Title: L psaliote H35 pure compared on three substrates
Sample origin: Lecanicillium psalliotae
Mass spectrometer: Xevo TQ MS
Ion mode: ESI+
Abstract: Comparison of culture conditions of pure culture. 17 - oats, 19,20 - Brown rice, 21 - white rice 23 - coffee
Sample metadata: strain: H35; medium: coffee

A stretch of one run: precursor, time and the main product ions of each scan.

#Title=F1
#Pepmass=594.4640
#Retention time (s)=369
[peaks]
574.4130, 14
548.5177, 9
548.5006, 17
531.4974, 12
530.5095, 9
530.4885, 25
442.2598, 10
442.2373, 18
354.1937, 13
294.2813, 11
277.2686, 18
276.2669, 100
272.2577, 14
259.2404, 15
$$$$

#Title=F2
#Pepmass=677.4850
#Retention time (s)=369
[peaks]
677.5483, 1
677.4793, 100
677.3928, 1
677.3591, 1
676.5621, 1
676.5256, 1
676.4844, 1
676.4521, 1
676.4255, 1
676.3886, 1
$$$$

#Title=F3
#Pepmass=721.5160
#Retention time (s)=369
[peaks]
704.4840, 41
704.2826, 40
703.2779, 39
688.4810, 42
461.3582, 45
460.3578, 100
$$$$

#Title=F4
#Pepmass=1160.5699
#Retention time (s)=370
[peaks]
625.4386, 14
624.4310, 30
623.4371, 31
622.4331, 80
604.4181, 22
596.4720, 14
595.9735, 25
595.4770, 53
594.9747, 56
594.4711, 100
548.5035, 34
531.4944, 18
530.4925, 27
276.2653, 28
$$$$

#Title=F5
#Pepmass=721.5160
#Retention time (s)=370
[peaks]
721.5065, 100
474.3733, 1
474.1272, 1
$$$$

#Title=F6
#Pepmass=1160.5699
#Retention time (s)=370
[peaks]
625.4330, 19
624.4296, 39
623.4455, 26
622.4361, 60
604.4197, 19
596.4732, 16
595.9719, 45
595.4736, 53
594.9760, 73
594.4741, 100
548.5067, 37
531.4973, 12
530.4963, 26
276.2689, 35
$$$$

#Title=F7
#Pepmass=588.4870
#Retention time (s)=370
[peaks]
588.8232, 1
588.7032, 2
588.4974, 100
$$$$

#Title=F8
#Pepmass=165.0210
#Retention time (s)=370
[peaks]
153.0690, 100
152.0620, 78
127.0552, 72
$$$$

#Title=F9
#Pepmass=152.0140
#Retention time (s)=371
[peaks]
152.1653, 1
152.1004, 1
152.0626, 100
151.0526, 2
$$$$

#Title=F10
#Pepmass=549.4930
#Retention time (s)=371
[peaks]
531.4938, 10
530.4934, 18
368.3135, 8
295.2877, 5
294.2799, 25
277.2708, 29
277.2480, 6
276.2684, 100
272.2574, 19
264.2719, 4
260.2448, 10
259.2414, 33
147.1173, 6
133.1013, 5
$$$$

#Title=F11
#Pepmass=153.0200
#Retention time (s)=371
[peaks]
151.0549, 100
141.0715, 58
129.0684, 60
128.0643, 29
115.0546, 98
$$$$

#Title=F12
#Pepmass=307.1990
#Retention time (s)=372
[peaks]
270.2791, 100
265.1954, 3
252.1858, 2
251.1800, 4
239.1782, 4
237.1608, 3
227.1785, 4
225.1648, 5
213.1638, 3
211.1489, 3
209.1346, 3
197.1301, 6
185.1369, 3
183.1172, 6
$$$$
